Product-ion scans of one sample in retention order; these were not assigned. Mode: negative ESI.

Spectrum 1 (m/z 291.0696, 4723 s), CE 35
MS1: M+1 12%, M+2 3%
strong (>30%): 211.0913
medium (5-30%): 227.2094

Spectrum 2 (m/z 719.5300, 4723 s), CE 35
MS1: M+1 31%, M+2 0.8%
strong (>30%): 659.5966
weak (<5%): 283.3339

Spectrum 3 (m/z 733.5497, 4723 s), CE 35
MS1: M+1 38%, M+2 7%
strong (>30%): 673.5870 674.6116

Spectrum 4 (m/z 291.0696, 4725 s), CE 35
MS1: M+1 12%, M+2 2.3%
strong (>30%): 211.0681
medium (5-30%): 227.1128

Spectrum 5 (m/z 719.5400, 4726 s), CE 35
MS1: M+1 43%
strong (>30%): 659.6459
medium (5-30%): 282.3370
weak (<5%): 281.3113 283.2942

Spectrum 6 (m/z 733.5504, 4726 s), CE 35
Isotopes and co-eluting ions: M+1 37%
strong (>30%): 673.6122 674.6364

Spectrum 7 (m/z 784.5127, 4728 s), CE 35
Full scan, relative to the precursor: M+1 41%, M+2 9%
strong (>30%): 697.4580
medium (5-30%): 281.3367 415.2726 417.3526 454.2205 696.8359
weak (<5%): 279.2979 435.2701

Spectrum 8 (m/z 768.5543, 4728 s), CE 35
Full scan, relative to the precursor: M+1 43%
strong (>30%): 283.3344 305.2782
medium (5-30%): 480.3196

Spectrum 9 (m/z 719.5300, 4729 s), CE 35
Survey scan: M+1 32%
strong (>30%): 659.5504
medium (5-30%): 256.2601
weak (<5%): 283.2483

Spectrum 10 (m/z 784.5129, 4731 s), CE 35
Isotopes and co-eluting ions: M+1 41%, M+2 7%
strong (>30%): 697.3827
medium (5-30%): 415.3492 417.3218
weak (<5%): 281.3438 454.2167

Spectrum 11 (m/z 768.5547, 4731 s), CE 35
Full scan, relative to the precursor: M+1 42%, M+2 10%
strong (>30%): 283.3294 305.2754
medium (5-30%): 480.4357
weak (<5%): 307.3726 462.3678

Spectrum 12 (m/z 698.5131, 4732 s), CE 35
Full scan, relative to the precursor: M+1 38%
strong (>30%): 279.2527
medium (5-30%): 436.4321
weak (<5%): 418.4729

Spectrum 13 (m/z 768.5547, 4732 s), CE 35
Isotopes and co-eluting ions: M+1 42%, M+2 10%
strong (>30%): 283.3499 305.2804
medium (5-30%): 306.2593 480.4385
weak (<5%): 481.4656

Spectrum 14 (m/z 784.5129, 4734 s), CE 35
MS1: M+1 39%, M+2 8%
strong (>30%): 697.4517
medium (5-30%): 417.2346
weak (<5%): 415.1989 454.3029 716.5483

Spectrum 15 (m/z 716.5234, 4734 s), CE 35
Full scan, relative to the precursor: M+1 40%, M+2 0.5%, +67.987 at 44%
strong (>30%): 255.2848 281.3117
medium (5-30%): 253.3133 282.3348 452.2961
weak (<5%): 480.5402

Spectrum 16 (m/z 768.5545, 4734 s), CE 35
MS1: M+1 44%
strong (>30%): 305.2713
medium (5-30%): 283.2493 480.4059

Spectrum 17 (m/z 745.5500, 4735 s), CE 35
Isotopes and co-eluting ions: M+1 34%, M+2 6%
strong (>30%): 685.6458
medium (5-30%): 281.3005 282.3170
weak (<5%): 283.1960

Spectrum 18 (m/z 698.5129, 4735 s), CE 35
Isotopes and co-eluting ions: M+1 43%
strong (>30%): 279.3039
medium (5-30%): 436.4536
weak (<5%): 418.4092

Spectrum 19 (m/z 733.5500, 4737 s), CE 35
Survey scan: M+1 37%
strong (>30%): 673.7213
medium (5-30%): 673.0982

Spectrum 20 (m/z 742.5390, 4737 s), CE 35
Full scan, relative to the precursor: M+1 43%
strong (>30%): 281.2823
medium (5-30%): 279.2933 282.3248 478.3358
weak (<5%): 280.2654 479.4208

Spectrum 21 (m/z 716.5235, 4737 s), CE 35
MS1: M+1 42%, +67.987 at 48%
strong (>30%): 255.2572 281.3192
medium (5-30%): 253.2203 282.2849 452.3351
weak (<5%): 256.3068 478.3647 480.5392

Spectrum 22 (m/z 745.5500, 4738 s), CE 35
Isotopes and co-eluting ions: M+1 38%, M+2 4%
strong (>30%): 685.6179
medium (5-30%): 281.3351 282.3333

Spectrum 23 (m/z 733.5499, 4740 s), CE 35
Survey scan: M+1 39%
strong (>30%): 673.6888
medium (5-30%): 673.0659
weak (<5%): 645.4924

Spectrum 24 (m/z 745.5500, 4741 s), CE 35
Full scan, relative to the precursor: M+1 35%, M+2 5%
strong (>30%): 685.6176
medium (5-30%): 282.3074

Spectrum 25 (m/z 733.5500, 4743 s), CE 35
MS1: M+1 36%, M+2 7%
strong (>30%): 673.5977
weak (<5%): 645.4241

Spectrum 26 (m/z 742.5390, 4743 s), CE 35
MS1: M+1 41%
strong (>30%): 281.2595
medium (5-30%): 279.3405 282.3069 478.3470
weak (<5%): 283.2958 479.3259

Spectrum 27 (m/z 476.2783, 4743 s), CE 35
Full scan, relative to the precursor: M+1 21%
strong (>30%): 279.2768

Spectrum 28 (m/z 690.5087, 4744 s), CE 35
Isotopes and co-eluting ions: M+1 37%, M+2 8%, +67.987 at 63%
strong (>30%): 227.1985 283.2734 452.4296 480.4617
weak (<5%): 406.4951 462.2924 498.3887 630.5777 654.4313 672.1129

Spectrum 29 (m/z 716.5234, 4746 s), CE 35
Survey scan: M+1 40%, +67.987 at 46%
strong (>30%): 255.2543 281.2633
medium (5-30%): 452.3209
weak (<5%): 478.4088

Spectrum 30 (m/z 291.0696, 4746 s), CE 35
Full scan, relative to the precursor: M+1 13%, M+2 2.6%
strong (>30%): 211.1201
medium (5-30%): 227.0698

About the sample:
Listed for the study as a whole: food metagenome, blank sample
Acquired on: LTQ-FT (Thermo Fisher Scientific)
Sample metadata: organism: food metagenome; food: Cheeses (processed)
Dataset: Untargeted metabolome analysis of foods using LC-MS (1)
